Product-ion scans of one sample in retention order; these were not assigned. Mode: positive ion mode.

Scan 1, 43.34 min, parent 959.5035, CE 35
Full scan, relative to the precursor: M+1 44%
MZ: 337.201 368.902 568.713 617.764 640.598 681.233 762.622 796.986 831.109 839.303 868.038 905.739 912.699 931.689
relative abundance: 13.1 34.8 24.7 100.0 25.6 5.5 8.6 29.7 19.9 6.3 39.0 8.5 27.8 9.3

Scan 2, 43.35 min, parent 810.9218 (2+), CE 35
MZ: 666.027 679.856 680.508 722.394 723.119 727.716 736.608 737.437 788.135 793.356 994.409 1065.493 1164.550 1165.538 1221.482 1222.583
relative abundance: 11.0 37.2 21.3 6.9 6.7 6.8 100.0 8.9 18.8 8.9 3.4 8.4 16.7 11.5 5.8 4.9

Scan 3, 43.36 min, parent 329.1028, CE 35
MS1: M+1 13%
MZ: 314.167 315.198
relative abundance: 100.0 6.7

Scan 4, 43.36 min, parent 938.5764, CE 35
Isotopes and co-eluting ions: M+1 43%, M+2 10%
MZ: 296.371 305.297 393.156 417.335 531.280 614.421 615.652 640.666 658.080 660.693 681.584 753.203 754.460 756.615 766.815 835.943 875.065 920.382
relative abundance: 11.6 30.7 27.9 15.9 56.7 31.6 12.8 61.2 22.0 31.2 21.9 14.5 100.0 20.4 25.7 11.1 38.8 38.0

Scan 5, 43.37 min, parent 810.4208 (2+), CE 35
MZ: 666.019 680.032 680.903 722.531 727.670 736.595 737.443 788.089 793.123 793.897 801.589 994.460 1065.456 1164.499 1165.506 1221.459 1222.568
relative abundance: 12.4 45.8 8.1 10.6 3.7 100.0 5.8 17.6 6.5 3.4 3.3 3.3 7.1 14.6 6.9 5.7 3.3

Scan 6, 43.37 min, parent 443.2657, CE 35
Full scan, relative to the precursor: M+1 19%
MZ: 127.056 191.143 197.036 231.201 271.225 280.174 281.061 285.169 289.263 299.227 329.965 336.724 341.103 346.934 355.341 369.154 376.401 377.784 383.860 401.088 402.298 425.376
relative abundance: 44.9 28.5 55.2 8.9 12.6 11.6 8.7 28.1 24.6 60.1 17.0 10.4 24.4 15.3 100.0 31.8 9.6 10.2 8.8 10.8 10.0 10.9

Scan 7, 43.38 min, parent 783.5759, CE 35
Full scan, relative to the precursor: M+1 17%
MZ: 277.287 317.203 333.046 477.248 502.359 503.306 520.339 521.492 527.204 556.575 557.695 590.902 609.451 630.289 642.480 648.312 653.239 685.101 725.629 733.338 747.262 765.392
relative abundance: 9.7 13.0 10.4 14.0 100.0 68.7 69.4 11.8 23.4 24.4 35.8 9.5 24.3 58.9 69.2 56.2 13.6 11.5 47.9 18.5 25.8 29.1

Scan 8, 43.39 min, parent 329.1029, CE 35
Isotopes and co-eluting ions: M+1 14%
MZ: 314.130 315.179
relative abundance: 100.0 5.5

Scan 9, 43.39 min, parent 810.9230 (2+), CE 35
MZ: 666.035 679.878 680.479 722.554 727.697 736.559 737.385 788.075 793.065 794.051 994.394 1065.479 1066.532 1164.517 1165.562 1221.505 1222.535
relative abundance: 13.0 29.1 18.7 12.4 5.4 100.0 9.1 17.3 8.1 3.6 3.2 7.5 3.4 15.2 11.0 6.6 3.6

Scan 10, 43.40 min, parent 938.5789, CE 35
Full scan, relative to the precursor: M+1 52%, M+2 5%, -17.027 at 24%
MZ: 266.246 341.336 358.838 576.475 626.351 655.196 660.384 682.024 683.508 758.829 830.994 889.366 893.861
relative abundance: 32.5 47.3 34.0 38.9 56.0 45.3 100.0 41.3 78.5 97.4 20.6 27.2 80.1

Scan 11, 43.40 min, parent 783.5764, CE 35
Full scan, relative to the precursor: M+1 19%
MZ: 329.133 377.375 502.478 503.316 519.276 520.236 521.334 559.137 571.648 618.777 624.546 642.481 647.226 652.154 653.050 685.574 709.973 722.850 737.047 746.230 764.540 765.664
relative abundance: 6.0 7.0 100.0 48.4 8.4 71.9 12.0 18.3 5.4 20.9 8.4 13.7 9.0 10.2 5.0 10.1 8.1 12.2 8.6 8.1 5.8 10.7

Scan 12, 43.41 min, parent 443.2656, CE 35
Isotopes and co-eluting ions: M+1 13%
MZ: 127.035 131.138 182.864 191.152 196.980 211.071 271.046 281.322 299.114 323.262 327.097 341.120 355.185 361.852 369.329 382.051 396.809 399.438 402.789 413.127 414.826 433.190
relative abundance: 39.3 7.1 9.1 10.7 32.2 9.6 25.8 13.4 58.7 8.9 9.5 41.7 100.0 46.2 24.0 20.9 16.7 29.9 14.8 7.1 12.5 11.0

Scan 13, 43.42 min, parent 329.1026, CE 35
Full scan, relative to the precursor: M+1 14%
MZ: 314.099 315.123
relative abundance: 100.0 6.6

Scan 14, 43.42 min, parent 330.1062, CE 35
MZ: 314.381 315.106 316.199
relative abundance: 11.5 100.0 4.7

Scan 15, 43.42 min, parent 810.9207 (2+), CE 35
MZ: 456.236 666.027 680.050 680.974 722.529 723.213 727.673 728.460 736.260 736.990 788.060 789.040 793.341 801.395 994.351 995.457 1065.512 1066.587 1164.499 1165.532 1221.506 1222.521
relative abundance: 3.9 26.6 89.8 8.5 16.1 9.5 9.1 6.5 100.0 99.6 32.5 4.3 19.6 6.4 8.6 5.2 13.6 3.8 30.1 18.1 13.2 6.7

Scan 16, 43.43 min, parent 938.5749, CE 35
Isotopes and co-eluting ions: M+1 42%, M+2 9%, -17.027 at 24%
MZ: 342.084 370.307 499.399 550.508 597.070 623.002 626.273 637.312 641.323 697.464 713.209 727.526 757.822 766.839 875.582 888.577 892.412 900.402 920.750
relative abundance: 62.8 31.0 61.6 61.6 77.0 44.2 31.7 24.1 68.0 77.3 100.0 36.0 17.9 20.8 38.3 25.2 47.2 39.9 36.9

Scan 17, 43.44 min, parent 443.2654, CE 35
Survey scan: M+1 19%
MZ: 126.993 167.183 191.049 193.178 219.100 235.240 252.915 261.229 267.036 279.046 299.201 329.260 330.289 337.074 340.355 341.142 352.720 355.358 369.156 387.176 395.200 425.315
relative abundance: 52.2 7.0 26.9 4.7 11.8 13.8 10.1 5.7 5.5 4.6 100.0 4.4 8.9 12.2 17.6 38.0 9.0 82.1 21.7 11.6 9.7 13.6

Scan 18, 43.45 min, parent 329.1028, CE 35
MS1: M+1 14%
MZ: 314.112 315.182
relative abundance: 100.0 5.6

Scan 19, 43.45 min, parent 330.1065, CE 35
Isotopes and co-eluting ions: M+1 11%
MZ: 314.238 315.090 316.141
relative abundance: 10.4 100.0 4.3

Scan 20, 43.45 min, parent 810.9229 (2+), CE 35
MZ: 657.581 666.093 680.133 722.607 727.876 728.634 736.330 736.966 787.841 788.568 792.910 793.652 801.674 802.486 994.500 1065.458 1066.353 1164.487 1165.615 1221.511 1222.605
relative abundance: 4.5 19.9 100.0 18.2 6.6 3.5 91.1 82.5 18.3 13.1 4.7 8.8 3.4 3.8 6.7 8.5 4.7 26.8 19.9 12.0 5.9

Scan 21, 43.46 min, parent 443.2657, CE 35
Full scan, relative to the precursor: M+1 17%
MZ: 127.030 130.982 182.979 190.935 196.924 211.267 252.871 271.318 281.148 285.122 299.099 313.066 317.325 336.679 341.143 341.751 355.112 361.213 379.044 386.778 397.116 419.826
relative abundance: 60.4 9.3 12.6 15.8 38.4 29.8 41.5 14.9 16.3 82.5 100.0 13.5 13.2 8.2 32.2 28.0 89.6 25.6 11.9 11.5 7.2 11.0

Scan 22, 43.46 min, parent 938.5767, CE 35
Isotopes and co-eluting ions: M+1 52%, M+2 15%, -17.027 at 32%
MZ: 449.269 498.202 601.181 615.369 659.475 681.189 683.480 684.337 711.596 776.403 811.485 921.634
relative abundance: 34.3 41.6 24.1 22.3 47.0 51.8 42.5 77.1 20.7 100.0 15.1 53.4

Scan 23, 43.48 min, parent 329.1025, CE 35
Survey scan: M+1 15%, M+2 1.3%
MZ: 314.125 315.189
relative abundance: 100.0 7.6

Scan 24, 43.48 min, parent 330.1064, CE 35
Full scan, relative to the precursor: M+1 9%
MZ: 314.189 315.091 316.208
relative abundance: 10.3 100.0 3.1

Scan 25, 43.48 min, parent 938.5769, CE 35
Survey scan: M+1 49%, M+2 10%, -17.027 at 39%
MZ: 389.443 526.123 529.641 613.152 655.246 660.756 697.444 707.629 728.305 777.505 894.455 920.510
relative abundance: 39.7 100.0 27.3 47.3 62.2 19.7 62.9 84.2 48.2 85.3 60.2 17.9

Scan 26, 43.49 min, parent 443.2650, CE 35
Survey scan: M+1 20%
MZ: 163.204 191.091 196.949 253.099 261.279 267.297 285.094 299.186 303.314 337.215 341.179 355.156 369.238 382.265 385.227 397.093 401.287 411.310 415.169 424.179 425.499 428.076
relative abundance: 6.7 9.2 100.0 16.0 9.4 6.3 17.6 71.0 15.1 10.6 23.8 62.7 29.9 6.7 6.3 14.9 18.5 16.6 6.7 6.7 27.4 16.0

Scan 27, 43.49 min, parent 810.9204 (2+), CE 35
MZ: 665.999 680.165 722.576 727.639 736.581 737.444 788.106 793.088 793.884 801.545 994.396 1065.389 1066.437 1164.486 1165.485 1221.542 1222.590
relative abundance: 14.6 53.9 14.9 3.8 100.0 12.6 20.7 8.5 3.1 3.0 3.6 6.9 4.0 17.7 8.9 9.1 3.4

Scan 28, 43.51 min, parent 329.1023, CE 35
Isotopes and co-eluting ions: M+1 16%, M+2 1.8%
MZ: 314.148 315.084
relative abundance: 100.0 6.1

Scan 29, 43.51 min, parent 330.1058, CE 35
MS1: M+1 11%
MZ: 314.276 315.131 316.153
relative abundance: 10.8 100.0 3.5

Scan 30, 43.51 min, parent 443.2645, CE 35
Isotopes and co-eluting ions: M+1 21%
MZ: 127.107 137.179 165.085 183.086 191.074 196.941 213.182 215.166 224.123 267.136 271.251 285.278 299.161 337.275 341.060 352.816 355.276 357.211 392.828 399.239 425.121 428.133
relative abundance: 47.5 8.4 10.3 12.8 25.6 27.8 7.0 7.0 9.7 13.1 20.8 37.4 66.7 5.0 39.0 9.4 100.0 12.2 7.8 12.2 30.0 6.4

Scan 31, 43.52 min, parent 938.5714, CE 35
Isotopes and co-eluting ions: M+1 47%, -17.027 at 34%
MZ: 330.894 333.358 599.281 610.073 618.079 627.269 656.465 659.415 682.529 686.355 722.176 750.094 858.766 920.436
relative abundance: 19.7 25.7 25.0 42.3 30.7 30.0 100.0 13.2 61.1 12.2 92.9 33.8 37.8 37.9

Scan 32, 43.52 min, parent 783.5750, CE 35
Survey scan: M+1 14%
MZ: 265.256 272.983 415.407 443.290 451.246 502.525 503.457 519.863 520.548 521.437 582.926 584.421 598.474 600.332 610.694 621.144 624.804 642.697 695.394 723.285 747.348 765.555
relative abundance: 5.2 6.4 5.7 7.0 16.7 62.5 100.0 14.8 10.4 8.9 6.9 4.5 21.8 8.3 10.9 7.4 8.3 6.5 5.6 5.5 14.8 29.6

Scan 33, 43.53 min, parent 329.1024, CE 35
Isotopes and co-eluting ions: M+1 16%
MZ: 314.117 315.199
relative abundance: 100.0 5.7

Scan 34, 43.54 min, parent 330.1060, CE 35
MZ: 314.100 315.075
relative abundance: 9.7 100.0

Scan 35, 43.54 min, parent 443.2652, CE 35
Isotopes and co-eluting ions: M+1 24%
MZ: 190.913 196.958 208.835 261.238 266.973 284.977 299.186 337.075 345.309 349.136 352.663 355.134 364.268 367.395 368.812 392.789 397.478 398.323 399.276 416.201 425.119 426.083
relative abundance: 13.5 36.9 9.5 10.3 4.0 40.2 11.9 6.5 15.8 10.5 8.0 100.0 6.7 5.6 5.9 8.5 6.1 5.1 8.2 6.6 32.2 5.1

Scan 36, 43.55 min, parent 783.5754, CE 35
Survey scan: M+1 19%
MZ: 455.272 472.328 502.516 503.218 520.619 521.538 541.267 544.711 548.185 550.871 552.860 553.998 584.938 600.437 603.702 606.367 642.425 644.223 701.058 729.303 747.717 765.282
relative abundance: 16.2 19.8 100.0 50.8 25.3 34.1 13.2 23.2 7.7 13.5 23.7 41.7 15.5 8.2 19.7 34.7 15.2 11.6 8.0 10.1 18.3 17.6

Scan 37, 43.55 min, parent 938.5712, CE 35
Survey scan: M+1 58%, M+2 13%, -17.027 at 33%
MZ: 318.957 480.210 482.299 582.057 583.606 609.609 624.829 643.981 659.423 683.470 697.905 747.500 792.632 820.401 840.543 850.279 870.371 878.379 882.644 920.815 921.666
relative abundance: 19.2 15.9 5.8 14.4 17.3 11.2 12.7 22.0 31.1 100.0 29.4 23.9 9.4 9.9 22.0 14.8 7.9 9.4 44.8 55.1 9.0

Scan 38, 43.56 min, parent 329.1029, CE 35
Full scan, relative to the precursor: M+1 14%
MZ: 314.126 315.198
relative abundance: 100.0 5.3

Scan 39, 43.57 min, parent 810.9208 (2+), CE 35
MZ: 308.308 666.007 671.337 679.790 680.471 722.612 727.369 728.057 736.376 737.008 788.007 788.974 793.236 794.005 994.390 995.579 1065.404 1066.463 1164.557 1165.542 1221.529 1222.547
relative abundance: 4.0 22.5 3.4 48.5 38.5 23.6 3.9 8.2 100.0 66.4 29.0 3.6 10.5 5.1 6.9 3.9 12.0 7.6 26.8 15.2 12.1 5.7

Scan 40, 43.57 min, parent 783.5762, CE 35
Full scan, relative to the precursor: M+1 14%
MZ: 413.245 417.127 469.491 470.715 503.323 520.423 521.407 554.438 559.541 563.407 570.644 598.548 600.658 642.488 647.195 657.528 662.570 695.356 756.665 765.430
relative abundance: 8.7 9.6 12.2 17.3 98.2 27.5 60.0 13.1 100.0 5.3 10.9 25.4 32.1 38.8 11.9 6.5 16.2 14.2 12.3 27.3

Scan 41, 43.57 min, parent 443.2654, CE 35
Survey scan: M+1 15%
MZ: 127.102 183.102 190.808 197.166 242.201 252.880 266.700 271.252 281.110 285.276 295.192 299.304 336.835 355.093 361.819 369.717 374.448 397.742 413.071 414.979 426.195 427.443
relative abundance: 49.5 30.6 10.8 67.0 8.9 15.0 8.3 10.7 11.0 37.7 9.8 22.5 16.2 100.0 11.6 11.0 34.7 8.7 15.4 8.3 20.2 13.6

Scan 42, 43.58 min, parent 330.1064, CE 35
MZ: 314.297 315.161
relative abundance: 13.2 100.0

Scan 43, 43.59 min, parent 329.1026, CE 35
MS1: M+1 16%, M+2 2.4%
MZ: 314.117 315.187
relative abundance: 100.0 5.8

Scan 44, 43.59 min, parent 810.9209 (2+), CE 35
MZ: 421.381 666.066 679.789 680.490 722.596 727.957 736.270 737.083 788.078 788.937 793.032 793.918 801.655 994.399 995.486 1065.447 1066.516 1164.490 1165.513 1166.631 1221.438 1222.408
relative abundance: 4.0 20.0 51.2 43.2 21.0 8.0 99.4 100.0 35.9 5.1 13.7 5.4 8.6 5.4 4.9 14.6 7.2 26.8 20.5 3.8 11.2 9.7

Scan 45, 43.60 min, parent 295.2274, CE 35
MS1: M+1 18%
MZ: 277.201
relative abundance: 100.0

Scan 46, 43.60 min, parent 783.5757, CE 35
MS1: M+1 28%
MZ: 336.956 502.527 503.409 520.285 521.495 523.020 554.041 558.628 567.099 580.960 588.857 600.152 603.780 625.528 636.701 642.506 648.389 702.863 722.456 727.188 747.626 765.528
relative abundance: 20.5 55.7 88.9 20.4 40.9 36.7 45.3 100.0 4.9 5.8 20.2 12.4 8.2 13.2 17.7 91.3 18.4 17.5 7.5 11.0 24.4 63.8

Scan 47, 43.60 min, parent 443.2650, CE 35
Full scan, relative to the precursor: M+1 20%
MZ: 127.097 130.962 163.101 183.108 191.221 197.015 215.144 251.291 253.235 271.064 285.120 299.177 337.062 354.669 355.277 369.269 387.441 397.394 415.129 418.713 424.945 426.922
relative abundance: 15.1 7.2 6.2 30.2 8.8 50.1 7.8 13.7 8.3 41.1 36.3 34.0 28.9 9.7 100.0 21.4 6.1 7.1 8.9 9.0 6.4 6.5

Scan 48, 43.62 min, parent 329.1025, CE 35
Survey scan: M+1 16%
MZ: 314.158 315.258
relative abundance: 100.0 6.2

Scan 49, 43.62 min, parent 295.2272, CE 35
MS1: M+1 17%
MZ: 277.192
relative abundance: 100.0

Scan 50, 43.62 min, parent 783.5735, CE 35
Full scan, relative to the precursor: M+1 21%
MZ: 315.267 370.107 448.233 502.443 503.497 520.262 521.467 553.327 559.237 565.345 598.240 639.445 640.325 642.393 647.321 725.110 737.296 765.749
relative abundance: 28.7 19.9 12.8 100.0 55.9 65.0 58.3 31.4 86.3 17.1 15.1 10.2 43.4 60.5 6.4 5.9 18.8 12.1

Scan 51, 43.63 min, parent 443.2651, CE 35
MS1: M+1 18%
MZ: 127.052 163.090 164.988 183.062 191.236 197.107 253.241 256.303 271.102 280.984 285.164 299.108 323.059 337.035 340.153 355.115 361.737 369.082 377.899 398.717 407.403 411.140
relative abundance: 35.3 6.6 5.5 78.4 10.7 17.2 5.4 5.1 48.0 7.2 36.9 7.2 5.4 20.5 5.8 100.0 5.6 27.1 6.2 10.4 9.3 7.9

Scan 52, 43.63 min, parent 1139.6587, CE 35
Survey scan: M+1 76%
MZ: 1010.534 1053.497 1081.519 1082.628 1121.598
relative abundance: 3.6 3.9 100.0 4.0 38.1

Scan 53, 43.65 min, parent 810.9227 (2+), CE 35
MZ: 665.781 666.478 679.773 680.489 722.363 723.049 727.632 728.387 736.526 737.480 788.129 789.044 792.685 793.582 801.662 995.398 1065.489 1066.419 1164.558 1165.563 1221.453 1222.523
relative abundance: 9.3 5.2 29.3 26.7 7.8 11.1 5.9 3.2 100.0 11.6 17.7 3.2 3.8 8.3 3.6 3.3 9.1 3.6 17.0 10.8 5.9 4.6

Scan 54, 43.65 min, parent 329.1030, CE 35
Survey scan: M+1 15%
MZ: 314.086 315.186
relative abundance: 100.0 5.2

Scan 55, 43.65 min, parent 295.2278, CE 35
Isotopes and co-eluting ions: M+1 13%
MZ: 277.225
relative abundance: 100.0

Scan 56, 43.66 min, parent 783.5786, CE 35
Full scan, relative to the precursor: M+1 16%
MZ: 338.414 488.374 502.329 503.457 520.368 521.437 554.312 557.129 572.365 573.785 600.898 615.790 621.119 636.643 641.918 642.633 647.291 671.597 722.966 750.893 765.224
relative abundance: 8.4 15.2 100.0 50.4 53.4 65.0 47.9 7.5 7.4 4.4 16.6 4.2 4.5 7.2 10.6 5.0 15.8 32.4 8.6 17.5 43.3

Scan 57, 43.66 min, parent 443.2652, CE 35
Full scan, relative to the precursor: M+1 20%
MZ: 130.849 155.069 183.016 185.150 191.096 197.079 206.774 238.836 256.961 266.949 271.057 285.174 316.129 330.201 336.768 350.900 355.076 361.835 369.150 387.340 401.186 429.778
relative abundance: 8.6 4.3 79.3 6.4 17.6 30.4 5.9 9.4 4.3 6.0 40.8 15.3 11.4 8.4 10.1 16.7 100.0 5.0 43.4 13.7 4.7 8.3

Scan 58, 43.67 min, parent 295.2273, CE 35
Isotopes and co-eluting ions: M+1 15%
MZ: 277.189
relative abundance: 100.0

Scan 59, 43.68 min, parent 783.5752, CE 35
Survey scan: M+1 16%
MZ: 343.092 351.382 353.041 448.340 502.242 503.218 505.254 520.500 521.320 573.585 576.304 580.352 598.482 600.389 606.755 638.477 643.055 647.395 658.183 669.492 692.163 765.394
relative abundance: 14.6 15.2 14.1 16.6 35.6 39.8 19.9 100.0 34.4 10.7 22.3 17.0 31.1 11.5 32.3 15.4 9.5 24.6 9.2 20.5 48.4 33.0

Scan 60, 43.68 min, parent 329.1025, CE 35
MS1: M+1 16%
MZ: 314.081 315.107
relative abundance: 100.0 4.3

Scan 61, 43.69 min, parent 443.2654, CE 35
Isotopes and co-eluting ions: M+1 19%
MZ: 127.112 135.009 183.066 190.944 196.887 201.084 261.185 271.230 281.296 285.169 299.204 310.356 313.155 337.106 355.140 369.328 383.438 389.404 415.323 424.944 426.130 428.264
relative abundance: 31.2 3.9 70.7 7.6 27.3 12.1 11.1 30.1 3.7 22.5 6.6 7.3 5.5 4.0 100.0 15.9 5.8 5.1 15.7 5.0 15.4 5.5

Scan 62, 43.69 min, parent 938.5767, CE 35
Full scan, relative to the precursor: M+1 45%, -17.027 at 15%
MZ: 342.074 429.198 458.520 516.440 618.756 640.200 645.091 658.574 659.495 660.706 751.938 805.507 821.909 825.623 847.154 851.258 863.840 876.575 910.793 921.220
relative abundance: 37.6 19.9 43.8 67.5 22.2 29.5 22.2 52.2 13.7 26.1 21.0 30.0 17.3 67.0 35.6 76.5 100.0 43.0 46.5 17.6

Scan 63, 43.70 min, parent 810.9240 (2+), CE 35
MZ: 665.825 666.444 680.025 680.954 722.671 727.676 736.567 737.396 787.835 788.436 793.167 994.462 1065.474 1164.500 1165.519 1221.473 1222.518
relative abundance: 6.1 5.6 44.6 5.2 12.3 4.7 100.0 11.1 10.9 8.4 7.2 4.0 5.4 16.1 7.1 5.9 3.9

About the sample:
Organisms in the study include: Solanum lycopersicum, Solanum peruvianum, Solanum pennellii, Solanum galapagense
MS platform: LTQ-FT (Thermo Fisher Scientific)
This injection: organism: Solanum pennellii; tissue: fruit; cultivar: LA0716
Dataset: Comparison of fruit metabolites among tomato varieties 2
